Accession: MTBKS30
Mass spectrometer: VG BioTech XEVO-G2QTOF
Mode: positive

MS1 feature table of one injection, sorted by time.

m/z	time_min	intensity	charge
465.187	5.36	7.2e2	-
453.264	5.36	5.7e2	-
632.293	5.36	4.0e2	-
631.293	5.36	4.2e2	-
613.214	5.36	4.0e2	-
535.201	5.36	3.6e2	-
513.205	5.36	9.5e2	-
515.230	5.36	3.7e2	-
552.239	5.37	6.5e2	-
621.183	5.37	5.7e2	-
155.106	5.37	4.2e2	-
554.242	5.37	6.5e2	-
611.178	5.37	5.5e2	-
611.167	5.37	4.4e2	-
613.195	5.37	9.3e2	1
595.186	5.37	9.2e2	1
554.252	5.38	7.2e2	1
628.264	5.38	4.6e2	-
552.228	5.38	3.8e2	-
613.201	5.38	8.2e2	1
497.218	5.38	5.1e2	-
646.278	5.38	3.9e2	-
163.041	5.38	3.5e2	-
158.961	5.39	8.8e2	-
567.234	5.39	3.9e2	-
363.102	5.39	4.4e2	-
593.146	5.39	4.3e2	-
185.154	5.39	4.0e2	-
759.319	5.40	3.7e2	-
341.147	5.40	4.2e2	-
493.181	5.40	7.1e2	1
553.249	5.40	7.2e2	-
110.020	5.40	3.9e2	-
545.192	5.41	5.9e2	-
609.181	5.41	3.9e2	-
111.020	5.41	7.9e2	-
512.210	5.41	5.7e2	-
130.967	5.42	3.5e2	-
640.196	5.42	8.4e2	-
638.213	5.43	5.1e2	-
666.175	5.43	8.3e2	1
640.214	5.43	4.7e2	-
513.211	5.43	4.7e2	-
594.181	5.44	4.2e2	-
627.149	5.44	9.7e2	1
503.210	5.44	8.7e2	1
640.180	5.44	4.6e2	1
611.182	5.45	4.0e2	-
1171.362	5.45	8.2e2	1
1170.389	5.45	5.3e2	-
1291.337	5.45	4.3e2	-
1165.374	5.45	4.2e2	-
481.217	5.45	4.1e2	-
491.171	5.45	5.4e2	-
638.203	5.45	4.0e2	-
595.180	5.45	4.2e2	-
1035.370	5.45	4.0e2	-
530.202	5.45	7.7e2	-
1054.402	5.45	4.2e2	1
668.188	5.45	3.6e2	-
628.161	5.46	6.2e2	-
513.211	5.46	5.6e2	-
1054.355	5.46	4.3e2	-
481.201	5.46	3.6e2	-
567.225	5.46	5.5e2	-
1071.392	5.46	9.2e2	-
639.197	5.46	6.9e2	-
494.299	5.46	3.7e2	-
195.138	5.46	3.6e2	-
499.236	5.46	3.5e2	-
1134.324	5.47	4.1e2	1
495.200	5.47	3.7e2	-
1155.377	5.47	3.5e2	-
1171.342	5.47	5.0e2	1
607.160	5.47	1.0e3	-
137.132	5.47	6.9e2	-
569.222	5.47	5.6e2	-
1171.386	5.47	4.5e2	-
763.130	5.47	5.8e2	-
1133.309	5.48	4.6e2	-
1055.360	5.48	4.1e2	-
1252.328	5.48	6.5e2	-
761.134	5.48	3.9e2	-
1291.351	5.48	4.3e2	-
500.196	5.48	4.7e2	-
1155.359	5.48	4.0e2	-
1290.326	5.49	6.2e2	-
1055.389	5.49	5.3e2	-
1072.388	5.49	7.2e2	1
586.228	5.49	8.6e2	-
1290.341	5.49	6.3e2	-
628.167	5.49	8.5e2	-
1054.399	5.49	7.6e2	-
163.039	5.49	5.4e2	-
1035.370	5.49	4.1e2	1
1291.326	5.50	4.1e2	-
569.214	5.50	4.0e2	-
1071.382	5.50	9.3e2	-
1072.403	5.50	5.3e2	-
1252.343	5.50	4.7e2	-
608.161	5.50	4.4e2	-
1252.295	5.50	4.2e2	-
491.175	5.50	3.6e2	-
1171.343	5.51	8.8e2	1
511.197	5.51	7.6e2	-
1290.315	5.51	4.7e2	-
1251.339	5.51	9.1e2	-
1171.384	5.51	4.7e2	-
1133.325	5.51	5.0e2	-
1252.309	5.52	6.0e2	-
1035.356	5.52	4.2e2	-
567.216	5.52	4.5e2	-
500.202	5.52	4.5e2	-
628.174	5.52	5.3e2	-
527.138	5.52	4.1e2	-
1154.358	5.52	6.1e2	-
1072.372	5.52	3.6e2	-
481.186	5.52	4.4e2	-
628.155	5.52	4.3e2	-
668.197	5.53	4.6e2	-
1133.344	5.53	5.1e2	-
763.134	5.53	7.7e2	1
1054.393	5.54	3.8e2	-
579.190	5.54	8.6e2	-
481.230	5.54	6.3e2	-
1053.360	5.54	6.0e2	-
667.204	5.54	5.1e2	-
1252.320	5.54	4.1e2	-
630.264	5.54	3.9e2	-
622.204	5.54	3.9e2	-
630.280	5.55	5.0e2	1
1154.327	5.55	4.8e2	1
765.132	5.55	4.6e2	-
763.150	5.55	4.0e2	-
530.199	5.55	4.0e2	-
481.216	5.55	8.4e2	-
481.222	5.55	9.1e2	1
1251.311	5.55	8.3e2	-
667.181	5.55	6.5e2	-
139.113	5.55	3.5e2	-
761.134	5.56	4.1e2	-
527.143	5.56	4.0e2	-
1152.378	5.56	7.2e2	-
547.219	5.56	3.8e2	-
607.137	5.57	4.9e2	-
1169.325	5.57	5.4e2	-
1153.354	5.57	7.2e2	-
1250.303	5.57	5.7e2	-
1250.324	5.58	4.5e2	-
1152.325	5.58	4.9e2	-
547.208	5.58	5.7e2	-
565.229	5.59	3.9e2	-
763.141	5.59	5.2e2	-
169.086	5.59	4.9e2	-
763.127	5.59	3.9e2	-
509.192	5.60	7.7e2	-
465.192	5.60	4.0e2	1
765.129	5.60	3.9e2	-
511.198	5.60	5.3e2	-
565.213	5.62	7.8e2	1
674.231	5.62	7.7e2	-
580.196	5.62	3.9e2	-
529.208	5.63	6.2e2	-
627.165	5.63	4.2e2	-
112.018	5.63	5.6e2	-
110.019	5.64	4.7e2	-
675.223	5.64	3.5e2	-
580.190	5.64	3.6e2	-
565.204	5.65	3.5e2	-
590.263	5.65	9.8e2	-
607.155	5.66	3.7e2	-
186.955	5.66	3.5e2	-
607.143	5.66	5.5e2	-
646.271	5.67	3.6e2	1
463.183	5.68	6.3e2	-
607.154	5.68	3.5e2	-
169.977	5.68	3.6e2	-
334.087	5.68	4.1e2	-
311.569	5.69	5.2e2	-
545.221	5.69	8.4e2	-
572.253	5.69	3.7e2	-
566.159	5.69	4.8e2	-
481.187	5.70	6.7e2	-
312.573	5.70	6.9e2	-
589.259	5.70	5.5e2	-
464.179	5.70	4.8e2	-
545.213	5.70	6.2e2	1
110.020	5.70	6.1e2	-
566.148	5.70	5.1e2	-
303.584	5.70	4.0e2	2
618.312	5.70	7.7e2	1
638.324	5.70	7.3e2	-
333.086	5.71	7.7e2	-
493.187	5.71	6.4e2	1
465.187	5.71	5.4e2	-
324.098	5.71	6.3e2	1
311.574	5.71	5.5e2	-
595.189	5.71	6.4e2	1
512.183	5.71	3.5e2	-
300.655	5.71	3.6e2	2
465.199	5.72	3.6e2	-
493.181	5.72	7.7e2	-
311.570	5.72	3.7e2	-
595.179	5.72	4.3e2	-
548.204	5.75	5.1e2	-
565.143	5.75	4.3e2	-
163.041	5.75	3.9e2	-
186.956	5.75	3.8e2	-
598.192	5.75	3.7e2	-
529.193	5.76	6.1e2	-
606.236	5.76	8.8e2	-
395.329	5.76	3.5e2	-
607.229	5.76	3.8e2	-
169.977	5.76	3.7e2	-
504.212	5.77	7.9e2	-
548.210	5.77	4.4e2	-
606.248	5.77	4.5e2	-
691.225	5.78	4.8e2	-
510.180	5.78	3.5e2	-
579.192	5.78	4.9e2	-
511.198	5.79	6.2e2	-
128.951	5.79	4.4e2	-
130.966	5.79	3.5e2	-
717.301	5.80	3.6e2	-
614.220	5.81	3.9e2	-
509.192	5.81	4.9e2	-
527.189	5.81	5.8e2	-
169.977	5.81	3.6e2	-
632.290	5.82	4.7e2	-
169.087	5.82	3.8e2	-
531.210	5.83	5.1e2	-
648.284	5.84	3.5e2	-
163.039	5.84	4.0e2	-
598.205	5.85	5.9e2	-
639.197	5.85	3.6e2	-
1140.375	5.86	5.6e2	-
530.200	5.86	4.8e2	-
493.192	5.86	4.5e2	-
749.127	5.86	3.7e2	-
1022.372	5.86	3.5e2	-
1218.337	5.86	4.4e2	1
503.205	5.87	3.5e2	-
1217.312	5.87	9.6e2	-
527.195	5.87	5.0e2	-
513.193	5.87	4.6e2	-
503.212	5.87	3.5e2	-
563.200	5.88	8.5e2	-
591.155	5.88	4.3e2	-
747.142	5.89	7.5e2	1
1218.347	5.89	5.0e2	-
539.214	5.89	4.5e2	-
1021.412	5.89	4.0e2	-
459.167	5.89	6.4e2	-
1022.386	5.89	5.2e2	-
745.140	5.89	3.9e2	-
493.174	5.89	3.6e2	-
1218.322	5.89	7.8e2	1
539.206	5.89	7.4e2	-
747.123	5.89	6.4e2	-
1021.375	5.89	8.1e2	-
1040.394	5.89	4.3e2	-
652.190	5.89	3.9e2	-
1217.343	5.90	6.2e2	-
163.040	5.90	4.5e2	-
493.192	5.90	4.2e2	-
747.140	5.90	5.5e2	-
513.204	5.90	5.4e2	-
651.207	5.90	4.2e2	-
1121.335	5.91	4.1e2	-
1022.371	5.91	3.5e2	-
531.214	5.91	6.0e2	-
459.155	5.91	4.0e2	-
565.208	5.91	3.6e2	-
311.238	5.91	3.9e2	-
1140.361	5.92	6.2e2	-
749.137	5.92	4.5e2	-
509.183	5.92	4.3e2	-
651.197	5.92	5.5e2	-
909.444	5.92	4.4e2	-
749.108	5.92	3.6e2	-
1120.373	5.93	7.7e2	-
1119.336	5.93	7.7e2	-
661.402	5.93	3.7e2	-
909.453	5.93	8.8e2	-
567.215	5.93	4.2e2	-
1139.354	5.93	8.6e2	-
745.133	5.93	3.5e2	-
644.392	5.94	6.4e2	1
530.207	5.94	4.7e2	-
747.124	5.94	4.6e2	-
747.140	5.94	6.8e2	-
567.225	5.94	4.4e2	-
909.443	5.95	1.0e3	-
891.427	5.95	5.8e2	1
169.089	5.95	4.2e2	-
163.038	5.95	5.2e2	-
910.462	5.95	4.9e2	-
891.453	5.95	4.7e2	-
612.171	5.95	3.5e2	-
537.217	5.95	3.7e2	-
625.374	5.95	3.6e2	-
927.451	5.95	4.8e2	-
643.392	5.96	7.3e2	-
564.193	5.96	5.0e2	1
661.388	5.96	5.6e2	-
891.437	5.96	4.1e2	-
909.450	5.96	6.1e2	1
163.041	5.97	5.7e2	-
186.957	5.98	4.1e2	-
565.158	5.99	4.2e2	-
573.249	6.00	3.8e2	-
565.208	6.00	5.0e2	-
163.039	6.00	4.6e2	-
565.203	6.00	4.4e2	-
112.016	6.00	4.9e2	-
1071.400	6.01	6.2e2	-
662.254	6.01	5.3e2	-
546.221	6.01	6.6e2	-
564.198	6.01	8.3e2	-
550.225	6.01	3.7e2	-
1091.312	6.01	5.3e2	-
1071.377	6.01	4.9e2	-
304.564	6.01	4.3e2	-
302.567	6.02	6.1e2	2
1019.362	6.02	5.4e2	-
573.258	6.02	5.4e2	-
526.212	6.02	7.0e2	-
597.242	6.02	4.4e2	-
526.201	6.02	7.7e2	-
610.175	6.02	6.0e2	-
483.196	6.02	5.0e2	-
611.259	6.02	3.8e2	-
325.079	6.02	3.5e2	-
570.230	6.03	3.7e2	-
324.097	6.03	5.5e2	-
286.592	6.03	3.8e2	-
1092.334	6.03	5.8e2	-
1018.375	6.04	7.5e2	-
573.251	6.04	5.9e2	-
304.569	6.04	3.8e2	-
304.560	6.04	4.7e2	-
1092.314	6.04	3.6e2	-
551.219	6.04	5.0e2	-
567.146	6.04	4.6e2	-
512.189	6.05	5.3e2	-
286.594	6.05	4.1e2	-
186.955	6.05	3.8e2	-
526.206	6.05	4.5e2	-
302.570	6.05	5.4e2	-
304.068	6.06	3.8e2	-
302.566	6.06	3.6e2	-
163.040	6.07	3.8e2	-
624.206	6.07	4.6e2	-
169.977	6.09	3.7e2	-
624.200	6.09	5.3e2	-
563.187	6.10	6.0e2	-
545.207	6.10	3.8e2	-
622.199	6.12	3.6e2	-
213.146	6.13	5.0e2	-
130.965	6.13	3.8e2	-
163.038	6.14	3.5e2	-
128.951	6.14	3.4e2	-
509.178	6.14	8.0e2	-
623.211	6.15	3.5e2	-
623.188	6.15	4.8e2	-
623.201	6.15	7.0e2	-
213.146	6.15	4.1e2	-
110.019	6.17	5.5e2	-
128.952	6.17	3.6e2	-
623.200	6.17	4.4e2	-
634.304	6.18	4.0e2	-
547.236	6.18	3.7e2	-
494.198	6.19	4.0e2	-
400.363	6.19	4.1e2	-
226.181	6.19	8.0e2	-
547.231	6.19	5.5e2	-
513.204	6.20	6.6e2	-
494.188	6.20	9.6e2	-
130.966	6.20	3.9e2	-
513.195	6.20	6.0e2	-
226.179	6.20	7.8e2	-
528.223	6.20	3.6e2	-
1074.426	6.21	4.3e2	-
400.355	6.21	4.5e2	1
568.169	6.21	3.9e2	-
184.985	6.22	4.6e2	-
441.301	6.22	3.6e2	-
494.197	6.23	4.1e2	1
186.956	6.23	3.7e2	-
674.237	6.24	4.7e2	-
674.226	6.26	9.9e2	1
169.976	6.29	3.8e2	-
142.123	6.29	3.5e2	-
572.241	6.30	3.7e2	-
153.126	6.30	3.7e2	-
511.207	6.30	4.2e2	-
441.305	6.30	3.5e2	-
709.385	6.30	4.0e2	-
545.225	6.31	1.0e3	1
423.288	6.31	7.3e2	-
